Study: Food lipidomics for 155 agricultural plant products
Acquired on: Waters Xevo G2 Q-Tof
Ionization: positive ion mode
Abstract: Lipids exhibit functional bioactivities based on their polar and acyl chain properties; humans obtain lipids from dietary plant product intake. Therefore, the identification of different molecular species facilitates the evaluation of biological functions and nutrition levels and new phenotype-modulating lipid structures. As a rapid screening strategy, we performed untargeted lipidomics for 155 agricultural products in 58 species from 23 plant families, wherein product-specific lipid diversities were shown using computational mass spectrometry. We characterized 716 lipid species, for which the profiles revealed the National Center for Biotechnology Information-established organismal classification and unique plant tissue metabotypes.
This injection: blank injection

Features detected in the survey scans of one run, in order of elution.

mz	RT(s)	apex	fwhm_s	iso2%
199.172	100	4.6e2	7	-
144.988	100	3.6e2	3	-
183.151	100	1.8e2	2	-
169.140	100	1.6e2	3	-
403.235	100	4.0e2	2	-
182.983	101	2.2e2	2	-
125.110	102	2.4e2	2	-
170.129	102	4.6e2	2	-
538.360	103	2.0e2	3	-
213.190	103	2.2e2	3	-
128.109	104	3.7e2	2	-
301.223	104	3.1e2	4	-
139.126	104	1.7e2	3	-
272.256	104	4.1e2	3	-
169.122	104	3.0e2	2	-
151.127	104	2.1e2	2	-
194.120	104	1.9e2	2	-
207.154	104	1.7e2	2	-
128.104	105	2.5e2	2	-
183.149	105	2.4e2	2	-
129.110	105	1.6e2	2	-
183.154	105	2.1e2	2	-
199.169	105	4.9e2	4	-
326.381	105	2.8e2	4	-
156.132	105	2.2e2	2	-
391.300	106	2.0e2	2	-
538.338	106	1.6e2	3	-
149.019	106	2.6e2	2	-
197.037	106	2.5e2	1	-
144.985	106	3.0e2	3	-
111.114	107	2.8e2	2	-
190.962	107	5.1e2	3	-
156.112	107	2.4e2	3	-
198.161	107	2.3e2	2	-
155.974	107	3.8e2	7	-
195.127	107	1.6e2	2	-
182.985	108	3.2e2	3	-
149.024	108	3.0e2	4	-
620.405	108	3.6e2	3	-
111.121	108	1.6e2	5	-
634.411	108	2.8e2	3	-
603.408	108	2.7e2	3	-
300.287	108	2.1e2	2	-
241.222	108	1.6e2	4	-
574.369	109	3.9e2	3	36
301.223	109	2.1e2	3	-
197.003	110	5.3e2	12	-
548.359	110	3.3e2	3	-
149.028	110	3.8e2	3	-
169.136	110	3.4e2	3	-
506.326	110	4.7e2	1	-
560.351	110	2.4e2	2	-
547.347	111	5.8e2	3	-
213.188	111	3.8e2	3	-
489.311	111	2.9e2	4	-
227.207	111	2.8e2	3	-
621.407	111	2.5e2	2	-
213.179	111	2.5e2	2	-
149.021	111	4.1e2	3	-
171.132	112	3.7e2	1	-
546.373	112	3.4e2	1	-
489.297	112	2.7e2	4	-
128.108	112	2.2e2	6	-
225.198	112	2.4e2	1	-
197.036	113	1.8e2	3	-
129.105	113	1.7e2	2	-
155.980	113	2.4e2	3	-
155.970	113	2.8e2	2	-
227.201	113	1.8e2	5	-
227.208	114	2.2e2	2	-
207.169	114	2.9e2	1	-
155.078	114	1.8e2	2	-
169.133	114	3.0e2	2	-
139.122	114	1.9e2	2	-
172.169	114	1.6e2	2	-
149.025	115	4.1e2	5	-
223.207	115	1.7e2	2	-
142.123	115	2.8e2	3	-
111.118	115	2.6e2	2	-
165.132	115	2.5e2	2	-
279.093	115	2.1e2	3	-
144.984	116	2.1e2	3	-
155.976	116	2.2e2	5	-
197.001	116	4.6e2	2	-
188.963	116	5.5e2	3	-
237.116	117	1.7e2	1	-
169.135	117	4.1e2	2	-
155.973	117	2.8e2	2	-
227.199	117	2.1e2	1	-
301.209	118	4.8e2	2	-
289.266	118	2.5e2	2	-
128.107	118	2.8e2	3	-
182.985	118	2.8e2	3	-
255.238	118	1.6e2	2	-
190.958	119	5.4e2	2	-
207.154	119	2.9e2	3	-
171.154	119	5.3e2	2	-
301.224	119	2.9e2	2	-
207.160	119	2.6e2	3	-
201.151	119	4.4e2	1	-
151.123	120	3.1e2	3	-
391.287	120	2.3e2	3	-
285.217	121	3.8e2	2	-
142.126	121	2.2e2	3	-
170.130	121	4.9e2	1	-
144.980	121	2.2e2	3	-
269.251	121	4.8e2	2	-
183.098	122	2.2e2	2	-
197.003	123	4.1e2	7	-
111.086	123	2.9e2	1	-
255.228	123	1.9e2	5	-
155.979	123	3.0e2	1	-
149.024	124	3.3e2	7	-
301.220	125	3.5e2	2	-
142.120	125	1.8e2	2	-
169.136	125	2.7e2	3	-
155.974	125	2.6e2	6	-
128.106	125	1.7e2	3	-
190.953	126	5.4e2	2	-
228.199	126	2.9e2	2	-
207.157	126	1.8e2	2	-
153.128	127	1.7e2	1	-
171.153	127	4.7e2	3	-
171.143	128	2.6e2	3	-
182.979	128	2.4e2	4	-
155.976	128	4.0e2	2	-
354.342	128	2.6e2	3	-
285.220	129	5.6e2	3	-
311.161	130	2.2e2	4	-
184.074	131	5.8e2	6	-
624.442	131	3.4e2	3	-
656.287	131	2.5e2	5	-
693.245	132	1.7e2	2	-
199.169	133	5.2e2	7	-
301.212	133	5.8e2	2	-
199.164	134	1.6e2	8	-
179.065	135	1.9e2	6	-
279.159	136	2.1e2	5	-
183.144	136	1.8e2	4	-
182.986	137	2.8e2	7	-
149.021	137	2.6e2	5	-
360.322	137	2.6e2	4	-
181.161	137	1.9e2	5	-
374.330	138	4.6e2	3	-
215.023	138	1.7e2	4	-
337.234	139	4.3e2	4	-
199.174	139	2.9e2	3	-
197.001	140	3.6e2	2	-
251.189	141	2.3e2	4	-
271.270	141	2.3e2	3	-
182.988	141	1.9e2	3	-
183.140	141	1.7e2	3	-
151.125	141	1.7e2	3	-
139.125	141	1.8e2	7	-
391.279	142	2.4e2	3	-
568.387	142	4.8e2	2	-
149.022	142	3.3e2	3	-
155.975	142	2.8e2	2	-
151.115	142	2.0e2	3	-
301.213	143	3.3e2	4	-
170.131	143	3.2e2	2	-
285.217	143	4.2e2	1	-
197.158	143	1.7e2	2	-
213.184	143	2.5e2	2	-
199.169	143	1.9e2	2	-
228.200	144	2.8e2	1	-
155.118	144	2.0e2	2	-
580.383	144	4.6e2	5	-
285.216	144	2.7e2	2	-
142.124	144	2.0e2	2	-
185.121	144	2.5e2	1	-
300.284	145	3.2e2	2	-
237.113	145	2.1e2	2	-
217.103	145	2.0e2	2	-
182.985	145	2.8e2	4	-
391.287	146	3.5e2	3	-
183.144	146	2.5e2	1	-
199.163	146	2.7e2	3	-
271.275	146	5.2e2	2	-
354.350	146	4.4e2	1	-
279.156	146	3.6e2	1	-
151.121	146	3.0e2	3	-
128.105	146	2.1e2	6	-
235.170	146	2.8e2	1	-
283.271	146	2.2e2	2	-
155.113	147	2.9e2	1	-
193.149	147	1.7e2	2	-
128.110	147	1.6e2	2	-
171.145	147	4.2e2	2	-
182.985	147	2.1e2	2	-
300.289	147	2.8e2	3	-
285.220	148	3.4e2	2	-
234.054	148	2.5e2	2	-
197.001	148	5.1e2	1	-
256.267	148	3.5e2	2	-
183.151	148	2.8e2	3	-
336.323	149	2.7e2	2	-
279.158	149	1.6e2	2	-
171.152	149	5.8e2	1	-
153.083	149	2.7e2	2	-
149.025	149	2.7e2	2	-
171.141	149	3.6e2	2	-
196.998	149	3.4e2	2	-
190.955	150	5.6e2	1	-
200.169	150	2.5e2	1	-
391.283	150	3.5e2	5	-
182.979	150	4.7e2	2	-
151.126	150	2.3e2	3	-
336.330	150	2.1e2	1	-
172.157	151	1.6e2	2	-
199.178	151	1.9e2	2	-
303.292	151	2.0e2	2	-
285.225	152	2.7e2	2	-
155.118	153	3.9e2	2	-
199.170	153	3.7e2	2	-
300.297	153	1.7e2	3	-
171.156	154	5.2e2	2	-
194.118	154	2.0e2	2	-
265.254	154	1.8e2	5	-
207.160	154	1.7e2	4	-
169.137	154	3.4e2	2	-
567.387	154	5.4e2	3	-
270.280	154	1.8e2	3	-
371.104	155	4.3e2	2	-
283.262	155	3.8e2	2	-
170.134	155	3.3e2	3	-
301.210	155	1.8e2	2	-
207.148	155	2.6e2	3	-
279.094	155	2.4e2	1	-
248.170	155	2.0e2	2	-
155.973	155	3.5e2	2	-
128.109	155	2.5e2	2	-
199.166	155	1.8e2	1	-
271.275	156	5.0e2	2	-
185.157	156	2.9e2	1	-
391.287	156	2.4e2	2	-
285.225	156	1.6e2	4	-
213.189	156	1.8e2	4	-
183.151	157	2.8e2	3	-
142.122	157	2.4e2	2	-
196.998	157	1.8e2	4	-
199.171	157	3.5e2	2	-
594.407	157	2.6e2	2	-
155.972	158	2.9e2	2	-
301.213	158	2.1e2	1	-
139.120	158	2.1e2	3	-
128.110	158	2.1e2	2	-
279.158	158	4.9e2	1	-
169.137	158	2.5e2	4	-
566.399	159	5.5e2	2	-
567.390	159	4.6e2	2	-
217.115	159	3.5e2	2	-
155.119	159	2.2e2	5	-
158.155	159	1.8e2	2	-
151.117	159	1.6e2	2	-
182.992	159	2.2e2	2	-
227.202	159	1.6e2	2	-
195.176	161	2.3e2	2	-
155.974	161	2.0e2	4	-
279.095	161	1.7e2	2	-
328.328	161	4.3e2	2	-
151.092	161	2.0e2	2	-
567.402	161	1.7e2	3	-
301.214	161	3.0e2	4	-
139.119	162	2.5e2	2	-
256.231	162	1.9e2	2	-
284.297	162	2.2e2	2	-
149.023	162	3.4e2	5	-
417.362	162	3.1e2	3	-
142.121	162	3.0e2	2	-
270.237	162	3.0e2	1	-
444.385	163	3.9e2	1	-
151.123	163	2.8e2	3	-
431.382	163	5.2e2	3	-
163.148	163	2.8e2	2	-
391.274	163	2.7e2	2	-
459.381	163	2.1e2	3	-
227.176	163	2.0e2	2	-
417.381	163	2.0e2	2	-
191.144	163	1.9e2	3	-
271.226	163	4.5e2	2	-
210.186	163	2.2e2	2	-
194.157	163	2.2e2	2	-
198.189	163	2.1e2	2	-
227.211	163	2.0e2	2	-
158.157	163	1.7e2	2	-
173.133	164	5.2e2	3	-
329.330	164	1.8e2	2	-
209.153	164	3.5e2	2	-
431.374	164	4.2e2	2	-
445.403	164	3.4e2	1	-
227.207	164	2.4e2	1	-
338.344	164	2.2e2	5	-
444.371	165	5.8e2	2	-
149.028	165	3.2e2	2	-
169.134	165	5.3e2	2	-
391.285	165	4.8e2	2	-
196.997	165	2.8e2	2	-
128.105	165	2.8e2	2	-
567.393	165	2.3e2	3	-
199.167	166	5.5e2	2	-
141.065	166	2.6e2	1	-
129.105	166	2.4e2	2	-
403.234	166	2.1e2	4	-
219.174	166	1.8e2	6	-
301.208	166	2.5e2	2	-
172.169	166	2.4e2	2	-
271.270	166	2.2e2	2	-
207.158	166	1.8e2	3	-
155.108	166	1.7e2	2	-
237.115	167	1.6e2	2	-
155.975	167	2.4e2	2	-
206.152	167	5.1e2	3	-
284.300	167	3.9e2	2	-
251.181	167	2.4e2	2	-
301.216	168	4.0e2	2	-
175.102	168	3.6e2	1	-
170.133	168	3.4e2	4	-
391.284	169	5.2e2	4	-
128.108	169	2.9e2	6	-
155.976	170	3.1e2	3	-
391.274	170	2.9e2	3	-
139.123	170	1.7e2	4	-
197.000	171	3.5e2	3	-
149.027	171	3.1e2	2	-
207.159	171	3.1e2	4	-
271.227	171	2.2e2	4	-
271.271	171	1.7e2	2	-
230.197	171	1.7e2	2	-
194.116	171	2.5e2	1	-
446.407	171	2.5e2	3	-
227.158	171	4.7e2	1	-
287.220	171	3.9e2	2	-
170.124	171	3.5e2	3	-
198.186	171	2.4e2	4	-
431.388	171	5.4e2	3	-
193.154	171	5.4e2	3	-
153.133	171	4.3e2	1	-
250.176	171	2.9e2	2	-
245.200	171	1.7e2	2	-
129.098	171	1.6e2	5	-
181.159	172	3.9e2	2	-
209.154	172	3.4e2	4	-
163.146	172	3.2e2	3	-
270.245	172	2.7e2	1	-
175.150	172	5.5e2	2	-
199.178	172	2.9e2	2	-
173.131	172	2.7e2	2	-
391.295	172	2.7e2	1	-
128.111	172	2.0e2	2	-
226.185	173	3.5e2	4	-
183.153	173	2.7e2	1	-
287.222	173	3.7e2	1	-
567.388	173	2.4e2	2	-
151.121	173	3.7e2	1	-
328.324	173	3.3e2	2	-
167.037	173	3.0e2	6	-
182.990	173	3.1e2	2	-
213.189	174	2.6e2	3	-
175.153	174	2.1e2	2	-
211.168	174	2.1e2	2	-
155.972	174	2.0e2	2	-
170.126	175	5.7e2	2	-
392.290	175	2.6e2	2	-
129.107	176	2.3e2	2	-
189.107	176	2.0e2	2	-
567.391	176	1.6e2	2	-
139.124	176	2.6e2	3	-
279.161	176	3.0e2	2	-
328.316	177	4.1e2	4	-
311.324	177	2.6e2	2	-
284.293	177	2.2e2	2	-
199.139	177	2.0e2	1	-
167.031	178	2.3e2	2	-
359.321	178	1.6e2	1	-
114.094	178	1.6e2	3	-
279.157	178	2.8e2	4	-
170.129	178	5.4e2	4	-
182.980	178	2.6e2	2	-
309.228	179	3.2e2	2	-
197.004	179	3.0e2	4	-
199.164	179	2.1e2	3	-
207.161	179	2.0e2	2	-
128.109	179	1.6e2	4	-
199.171	179	3.5e2	5	-
196.998	179	3.4e2	4	-
183.147	179	2.5e2	2	-
155.118	179	1.7e2	2	-
213.184	179	2.2e2	1	-
142.120	179	1.9e2	3	-
271.282	179	3.8e2	2	-
392.282	179	3.1e2	3	-
167.035	179	2.2e2	2	-
111.093	180	2.6e2	2	-
182.985	180	2.1e2	5	-
171.139	181	3.3e2	2	-
237.116	181	2.6e2	2	-
371.102	181	2.6e2	3	-
328.326	181	2.2e2	3	-
156.139	181	2.1e2	3	-
